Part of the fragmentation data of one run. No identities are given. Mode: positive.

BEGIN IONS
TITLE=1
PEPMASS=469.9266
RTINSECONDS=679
427.2792 29
395.1727 29
393.2444 34
348.9045 41
345.1378 30
341.1710 29
339.1155 36
265.9591 37
262.9091 32
244.9058 28
228.1417 31
226.9484 31
200.9538 38
198.9791 45
197.9725 69
158.9677 56
129.9889 100
116.0525 45
END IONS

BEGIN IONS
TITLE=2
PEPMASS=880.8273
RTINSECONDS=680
608.8636 36
553.8900 26
542.3304 25
540.8986 31
499.9049 26
494.5599 61
474.9371 50
472.9102 45
469.9210 48
431.9322 28
402.9356 32
362.9330 31
294.9345 52
226.9566 93
217.1078 100
216.9204 29
158.9672 36
129.9910 24
END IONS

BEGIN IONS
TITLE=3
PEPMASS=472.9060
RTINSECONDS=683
471.3326 46
402.8730 40
343.2142 39
325.1632 35
280.9067 34
271.0252 43
267.0591 42
265.9641 47
242.9476 39
227.9554 38
200.9478 76
198.9931 38
175.1152 64
175.0362 47
135.0027 100
132.9890 50
129.9895 87
96.0882 58
END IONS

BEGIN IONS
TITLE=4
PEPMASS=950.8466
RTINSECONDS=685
850.8300 44
815.5771 42
812.8475 45
746.9062 42
746.8724 41
678.9081 49
608.8787 52
590.6245 39
559.5248 42
542.9446 42
498.9234 49
474.9558 100
472.9081 95
467.4691 41
430.9277 83
226.9918 45
226.9637 60
150.1300 40
END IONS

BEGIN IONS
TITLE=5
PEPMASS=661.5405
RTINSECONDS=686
661.5425 100
658.6273 15
634.9361 20
615.5143 24
571.5411 15
570.7610 16
482.5370 18
443.9264 17
422.8970 19
391.2539 16
310.9984 16
278.1517 16
277.1734 17
270.9809 20
265.9576 17
251.1239 18
226.9496 60
197.0775 16
END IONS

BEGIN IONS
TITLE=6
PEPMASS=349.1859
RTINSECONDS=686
349.1892 100
347.3560 15
334.1642 19
330.2864 21
263.1931 17
263.1544 16
230.0636 26
END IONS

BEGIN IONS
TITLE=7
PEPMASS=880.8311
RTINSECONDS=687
835.3953 21
755.3335 21
746.4987 32
540.8946 33
500.9169 25
494.5721 30
475.9482 26
474.9473 23
469.9268 39
430.9175 25
401.9412 23
362.9289 21
336.9253 29
270.9837 36
265.9662 24
226.9526 100
217.1058 23
200.9565 29
END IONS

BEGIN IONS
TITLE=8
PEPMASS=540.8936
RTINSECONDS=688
537.6133 17
370.8791 15
366.9190 18
362.3549 19
284.3053 16
282.3195 24
265.9682 15
241.0775 16
237.1109 17
226.9552 41
201.9547 17
200.9535 100
198.9735 16
197.9725 16
158.9662 29
135.0034 34
132.9920 16
129.9928 15
END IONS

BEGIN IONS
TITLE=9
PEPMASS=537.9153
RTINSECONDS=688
535.2809 25
520.5981 26
305.9546 20
301.2213 19
282.3027 20
266.9257 18
266.1427 28
265.9750 25
242.9507 26
227.9554 20
226.9572 26
220.1213 30
200.9542 100
198.9622 22
197.9793 39
191.0339 25
158.9648 92
129.9864 40
END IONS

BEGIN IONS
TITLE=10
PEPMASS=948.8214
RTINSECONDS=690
943.9949 53
905.7753 33
864.7548 37
845.2546 42
814.5771 37
744.8550 100
676.8795 40
674.8968 38
608.8742 66
540.8885 51
472.9149 35
432.9172 34
430.9249 31
362.9337 55
242.9569 38
173.0775 46
158.9616 38
135.0031 37
END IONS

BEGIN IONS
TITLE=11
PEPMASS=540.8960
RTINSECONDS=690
538.5941 36
522.5116 16
521.6067 13
520.8252 16
497.2845 14
362.9385 17
275.1626 20
271.3300 15
265.9609 13
257.2699 17
226.9551 47
200.9554 100
197.9809 17
197.0775 13
181.0882 13
135.0029 55
133.9830 15
129.9915 17
END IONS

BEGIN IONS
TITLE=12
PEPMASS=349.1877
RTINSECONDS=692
349.1832 100
338.3170 24
326.3378 24
324.1018 18
309.2810 5
230.0654 59
165.9419 29
150.1275 22
END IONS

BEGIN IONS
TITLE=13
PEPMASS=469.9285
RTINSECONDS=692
467.5336 15
399.3217 18
385.1877 19
383.1827 26
285.3068 11
269.0760 24
268.3127 20
265.9804 22
256.0615 23
249.1127 19
244.2210 21
226.9581 18
200.9605 49
197.9815 25
197.0859 25
172.1153 18
158.9623 20
129.9885 100
END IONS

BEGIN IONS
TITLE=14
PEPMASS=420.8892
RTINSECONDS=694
419.3440 18
419.2851 26
419.1524 19
379.1380 19
353.2581 30
308.9276 28
240.9169 18
226.9518 35
222.9085 21
218.9170 20
217.0172 33
216.9244 42
198.0762 21
197.9753 21
158.9657 100
150.9773 20
148.9448 26
145.9650 29
END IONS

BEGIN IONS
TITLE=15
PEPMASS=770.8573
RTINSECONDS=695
768.5516 6
666.8759 5
629.6116 5
627.5388 6
498.9158 9
431.9240 8
430.9196 30
365.0572 6
363.9331 8
362.9296 46
329.2528 5
294.9398 12
226.9539 100
184.0728 10
164.0145 7
159.9619 5
158.9654 8
120.9703 5
END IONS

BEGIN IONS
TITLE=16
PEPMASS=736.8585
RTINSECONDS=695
734.6218 26
680.9178 26
658.2800 37
603.5355 29
599.1335 38
566.8737 28
534.2592 28
531.8699 29
432.1845 31
431.0186 30
430.9185 49
398.8486 32
394.8879 30
242.9196 39
227.9453 31
226.9530 100
159.9694 32
158.9641 26
END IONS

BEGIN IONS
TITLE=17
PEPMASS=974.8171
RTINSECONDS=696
970.8239 30
864.7314 32
839.4901 28
770.8438 28
702.9197 35
702.8603 70
634.8825 50
566.8899 53
498.9049 85
430.9175 100
362.9336 29
294.9407 29
242.9320 31
228.9540 47
227.9549 51
226.9555 80
181.0856 31
158.9641 53
END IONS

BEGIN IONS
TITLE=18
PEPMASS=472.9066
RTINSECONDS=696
471.3441 41
471.3116 42
471.2676 41
470.7968 35
470.1925 52
378.9287 40
357.1533 39
270.9787 54
265.9593 64
237.1048 43
230.9428 44
200.9542 80
158.9666 54
142.1552 42
135.0043 100
132.9897 33
129.9888 58
103.0132 39
END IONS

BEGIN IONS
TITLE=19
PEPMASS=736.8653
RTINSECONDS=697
734.0016 15
733.5515 22
730.7863 15
681.8166 16
566.8960 15
531.9112 17
516.2390 17
498.9056 18
463.8831 15
462.8720 16
461.9091 17
430.9102 31
336.9370 18
294.9404 14
244.9867 16
239.9602 15
227.9523 18
226.9538 100
END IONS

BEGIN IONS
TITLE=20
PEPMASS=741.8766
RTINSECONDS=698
677.8574 20
506.8361 21
475.2855 23
422.8754 23
414.2651 25
382.2989 28
381.3026 22
357.0292 22
355.9320 20
336.9295 64
308.1830 23
265.9677 68
226.9533 100
200.9554 52
195.0071 23
169.0559 22
158.9623 30
130.9890 25
END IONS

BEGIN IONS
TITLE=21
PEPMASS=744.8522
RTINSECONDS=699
742.4749 30
640.3082 35
636.3209 28
542.9216 33
540.8913 56
474.9373 34
472.9061 93
470.9358 28
469.9309 61
430.9215 34
404.9193 53
362.9374 33
339.9810 32
336.9296 93
276.9331 29
227.9554 32
226.9524 100
200.9527 39
END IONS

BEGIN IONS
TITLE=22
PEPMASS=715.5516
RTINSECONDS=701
649.5731 15
648.5665 36
647.5640 100
588.5031 15
563.8688 18
498.9101 15
466.8596 27
376.9169 16
339.2841 22
311.0089 14
251.0892 15
242.9265 25
240.9725 16
226.9524 62
200.9516 17
158.9676 43
133.9830 16
111.0206 17
END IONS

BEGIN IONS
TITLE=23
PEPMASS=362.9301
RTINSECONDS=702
361.2386 25
347.6974 20
295.1113 32
277.1734 32
268.2964 22
257.0688 24
249.1598 23
232.0602 19
231.0124 24
230.0591 34
226.9553 44
225.0739 6
221.1115 23
174.1263 27
158.9639 100
90.9772 61
END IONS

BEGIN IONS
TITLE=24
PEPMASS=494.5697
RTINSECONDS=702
494.5670 100
371.1397 4
351.1124 4
315.0300 4
276.2134 5
271.3169 4
268.2996 4
264.8974 4
254.2812 4
243.2885 3
242.2932 5
226.9527 4
185.0573 5
182.0537 4
172.1127 3
168.0018 5
158.9678 14
135.0078 3
END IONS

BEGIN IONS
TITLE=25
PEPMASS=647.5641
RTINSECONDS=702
647.5662 100
600.4398 16
598.7731 19
571.4697 14
405.9066 16
382.2989 17
339.3501 14
331.0717 15
308.9521 15
282.3114 15
275.1725 15
265.9674 14
242.9413 19
226.9538 29
200.9562 31
181.0829 17
158.9678 17
152.9818 14
END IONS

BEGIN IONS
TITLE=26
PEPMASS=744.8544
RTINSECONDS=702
611.1081 48
608.8975 75
576.3327 40
562.9996 43
540.9036 40
474.9367 64
474.3401 50
472.9023 93
430.9171 43
406.9575 54
404.9215 47
336.9255 100
335.9674 41
270.9795 69
265.9674 55
226.9538 96
184.0717 37
158.9649 59
END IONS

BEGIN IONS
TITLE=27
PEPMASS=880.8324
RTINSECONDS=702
643.8231 51
608.8834 47
540.8937 66
534.8666 40
498.9024 56
472.9093 78
469.9217 100
430.9181 42
406.9549 51
404.9133 49
401.9429 60
354.9789 40
338.9580 59
270.9766 63
265.9729 69
226.9520 86
158.9642 48
104.9737 38
END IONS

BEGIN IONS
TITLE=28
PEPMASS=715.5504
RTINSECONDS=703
650.5662 14
649.5812 10
648.5656 21
647.5597 100
537.8025 11
490.4513 12
464.3761 10
444.9417 11
420.9021 11
375.9400 20
365.1028 10
307.9490 10
265.9706 17
242.9319 12
200.9462 10
158.9717 13
135.0239 13
120.9900 11
END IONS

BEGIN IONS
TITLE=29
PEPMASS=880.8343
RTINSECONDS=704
634.8715 50
566.8926 63
540.8881 67
498.8968 52
472.9093 91
471.9116 42
469.9243 43
430.9175 60
405.9132 42
404.9202 74
362.9251 77
285.9324 45
270.9776 47
226.9561 70
217.1227 42
200.9547 72
158.9655 100
107.9636 42
END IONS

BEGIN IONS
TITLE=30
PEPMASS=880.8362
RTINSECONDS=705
680.9230 29
649.5724 47
647.5644 38
634.9211 34
570.8609 34
566.8926 49
542.8913 33
540.8958 100
474.9478 38
472.9075 64
430.9113 35
362.9277 46
336.9335 62
270.9806 53
228.9601 31
226.9551 68
217.1035 39
137.0574 29
END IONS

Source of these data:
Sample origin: Homo sapiens
Mass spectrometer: maXis
Study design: Mucus samples from cystic fibrosis patients (paired lung and sinus), non-CF sinusitis patients and healthy controls were profiled by LC-MS/MS. The design allows comparing sample site (lung vs sinus) within patients.
Preparation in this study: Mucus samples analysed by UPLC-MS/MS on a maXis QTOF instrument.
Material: lung mucus (sputum)
Project: CF sinusitis samples
